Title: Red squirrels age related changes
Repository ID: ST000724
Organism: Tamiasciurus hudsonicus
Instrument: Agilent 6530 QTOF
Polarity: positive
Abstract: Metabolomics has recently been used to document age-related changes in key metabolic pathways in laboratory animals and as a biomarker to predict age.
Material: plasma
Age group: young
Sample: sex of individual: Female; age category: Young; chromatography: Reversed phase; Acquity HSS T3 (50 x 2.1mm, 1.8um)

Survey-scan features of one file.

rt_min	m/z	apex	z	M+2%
22.96	545.386	1.2e4	-	-
22.96	909.727	8.8e3	1	-
22.96	379.207	7.3e3	-	-
22.96	836.556	6.2e3	1	84
22.96	951.733	5.6e3	1	-
22.96	432.194	5.0e3	-	-
22.96	497.350	4.9e3	1	-
22.96	606.443	4.3e3	-	-
22.96	607.451	4.3e3	1	-
22.96	451.247	4.1e3	-	-
22.96	549.381	4.1e3	-	-
22.96	311.310	3.5e3	-	-
22.96	969.778	3.5e3	1	50
22.96	872.579	3.5e3	-	-
22.96	780.546	3.4e3	-	-
22.96	810.549	3.3e3	-	-
22.96	634.466	3.2e3	-	-
22.96	852.547	3.0e3	1	104
22.96	911.711	3.0e3	-	-
22.96	832.556	2.9e3	1	-
22.96	853.722	2.8e3	-	-
22.96	735.534	2.7e3	-	-
22.96	888.587	2.5e3	-	-
22.96	475.338	2.4e3	-	-
22.96	896.554	2.3e3	-	-
22.97	327.228	1.4e4	1	-
22.97	283.263	1.4e4	1	-
22.97	703.563	1.1e4	1	-
22.97	927.736	1.1e4	1	-
22.97	812.543	1.0e4	1	-
22.97	337.270	1.0e4	1	-
22.97	719.559	8.9e3	1	21
22.97	367.219	8.5e3	-	-
22.97	615.458	8.5e3	1	-
22.97	613.441	8.5e3	-	-
22.97	337.183	8.0e3	1	-
22.97	518.323	7.4e3	-	-
22.97	828.536	7.3e3	1	-
22.97	467.207	7.2e3	1	-
22.97	384.205	7.0e3	-	-
22.97	368.208	6.4e3	-	-
22.97	614.441	6.4e3	-	-
22.97	856.566	6.2e3	1	-
22.97	383.308	5.8e3	-	-
22.97	471.360	5.5e3	-	-
22.97	363.262	5.4e3	-	-
22.97	806.558	4.6e3	1	-
22.97	515.389	4.4e3	-	-
22.97	617.470	4.3e3	-	-
22.97	643.417	4.3e3	-	-
22.97	808.575	4.1e3	1	-
22.97	839.699	4.1e3	1	-
22.97	410.214	4.0e3	-	-
22.97	925.723	3.9e3	-	-
22.97	840.568	3.4e3	1	-
22.97	519.347	3.1e3	-	-
22.97	668.449	3.0e3	-	-
22.97	687.520	2.9e3	-	-
22.97	548.379	2.9e3	-	-
22.97	883.548	2.8e3	1	-
22.97	377.219	2.8e3	-	-
22.97	741.534	2.8e3	-	-
22.97	923.706	2.8e3	-	-
22.97	826.534	2.6e3	-	-
22.97	618.462	2.5e3	-	-
22.97	906.717	2.4e3	-	-
22.97	635.458	2.4e3	-	-
22.97	924.688	2.4e3	-	-
22.97	435.333	2.3e3	-	-
22.97	947.689	2.3e3	-	-
22.97	957.735	2.3e3	1	-
22.98	625.446	5.8e3	1	-
22.98	929.719	5.3e3	1	-
22.98	181.622	4.2e3	-	-
22.98	625.581	3.1e3	-	-
22.98	597.430	3.0e3	-	-
22.98	423.311	2.9e3	-	-
22.98	399.276	2.7e3	-	-
22.98	591.452	2.6e3	-	-
22.98	437.317	2.5e3	-	-
22.98	645.428	2.5e3	-	-
22.99	436.807	3.6e3	-	-
22.99	295.678	6.1e3	-	-
22.99	704.553	5.5e3	-	-
22.99	868.537	2.4e3	-	-
23.00	349.273	7.3e3	-	-
23.00	389.201	2.7e3	-	-
23.00	144.065	2.4e3	-	-
23.01	166.101	1.4e4	2	-
23.01	261.220	7.3e3	-	-
23.02	213.640	2.5e3	-	-
23.03	182.968	6.2e3	-	-
23.03	511.363	3.9e3	-	-
23.03	670.455	3.1e3	2	-
23.04	905.737	3.8e3	-	-
23.04	600.415	2.4e3	-	-
23.04	461.327	5.8e3	-	-
23.04	469.359	4.4e3	-	-
23.05	409.238	1.1e4	-	-
23.05	790.557	5.8e3	1	28
23.05	309.212	5.3e3	-	-
23.05	411.237	5.0e3	-	-
23.05	870.750	4.4e3	-	-
23.05	625.440	3.5e3	-	-
23.05	628.415	2.7e3	-	-
23.06	423.309	5.6e3	-	-
23.06	562.378	3.3e3	-	-
23.06	336.325	2.7e3	-	-
23.06	584.883	2.3e3	-	-
23.07	365.203	9.2e3	-	-
23.07	347.228	7.3e3	-	-
23.07	367.198	4.4e3	-	-
23.07	358.309	4.0e3	-	-
23.07	540.358	4.0e3	-	-
23.07	786.590	2.7e3	-	-
23.07	834.551	2.6e3	-	-
23.07	923.742	2.3e3	-	-
23.07	599.459	2.3e3	-	-
23.08	673.583	1.1e4	-	-
23.08	182.972	6.4e3	-	-
23.08	926.752	4.0e3	-	-
23.08	925.734	3.4e3	-	-
23.08	174.118	2.6e3	-	-
23.08	957.747	2.6e3	1	76
23.08	882.738	2.3e3	-	-
23.08	851.682	2.3e3	-	-
23.09	693.457	7.4e3	1	18
23.09	810.536	4.5e3	-	-
23.09	269.248	3.8e3	-	-
23.09	523.371	3.7e3	-	-
23.09	899.724	3.4e3	-	-
23.09	185.109	3.3e3	-	-
23.09	850.641	2.3e3	-	-
23.09	666.618	4.9e3	1	-
23.09	930.752	4.5e3	-	-
23.09	337.273	4.4e3	-	-
23.09	897.767	4.0e3	1	-
23.09	474.320	3.1e3	-	-
23.09	323.259	2.9e3	-	-
23.09	874.584	2.3e3	-	-
23.10	904.744	4.8e3	-	-
23.10	900.789	4.6e3	-	-
23.10	139.985	3.3e3	-	-
23.11	138.972	3.8e3	-	-
23.11	894.718	3.0e3	-	-
23.11	494.362	2.7e3	-	-
23.11	439.323	2.6e3	-	-
23.12	185.988	4.0e3	-	-
23.12	953.740	3.0e3	-	-
23.12	917.717	2.6e3	1	-
23.13	191.108	8.9e3	-	-
23.13	98.962	4.3e3	-	-
23.13	311.239	2.7e3	-	-
23.13	64.016	2.5e3	-	-
23.13	604.438	2.5e3	-	-
23.14	436.343	7.2e3	-	-
23.14	167.011	5.6e3	-	-
23.14	74.097	4.3e3	-	-
23.14	126.987	4.1e3	-	-
23.14	803.546	3.7e3	-	-
23.14	573.437	2.4e3	-	-
23.14	493.213	2.4e3	-	-
23.14	449.333	2.3e3	-	-
23.14	569.385	1.0e4	-	-
23.14	566.420	8.9e3	-	-
23.14	783.572	4.7e3	-	-
23.14	144.973	3.1e3	-	-
23.15	416.371	3.4e3	-	-
23.16	269.228	4.0e3	-	-
23.16	363.289	3.5e3	-	-
23.16	763.602	3.0e3	-	-
23.16	479.367	3.0e3	-	-
23.16	798.561	2.7e3	1	-
23.17	567.375	1.5e4	-	-
23.17	338.738	1.0e4	-	-
23.17	181.119	2.8e3	-	-
23.18	513.328	6.2e3	-	-
23.18	497.360	4.3e3	-	-
23.18	235.167	2.9e3	-	-
23.19	592.435	4.1e3	-	-
23.19	497.355	4.0e3	-	-
23.19	413.748	3.2e3	-	-
23.19	475.342	2.6e3	-	-
23.20	440.374	1.5e4	1	-
23.20	326.237	1.1e4	-	-
23.20	538.422	1.0e4	-	-
23.20	401.342	5.4e3	1	-
23.20	830.559	2.7e3	1	-
23.20	883.536	2.6e3	-	-
23.20	485.363	2.3e3	-	-
23.20	580.434	6.4e3	-	-
23.20	461.361	4.8e3	-	-
23.21	245.227	7.2e3	1	-
23.21	601.514	6.0e3	1	28
23.21	367.334	5.3e3	-	-
23.21	431.351	4.5e3	-	-
23.21	185.149	3.1e3	-	-
23.21	199.169	3.1e3	-	-
23.21	169.104	2.8e3	-	-
23.21	787.596	2.7e3	-	-
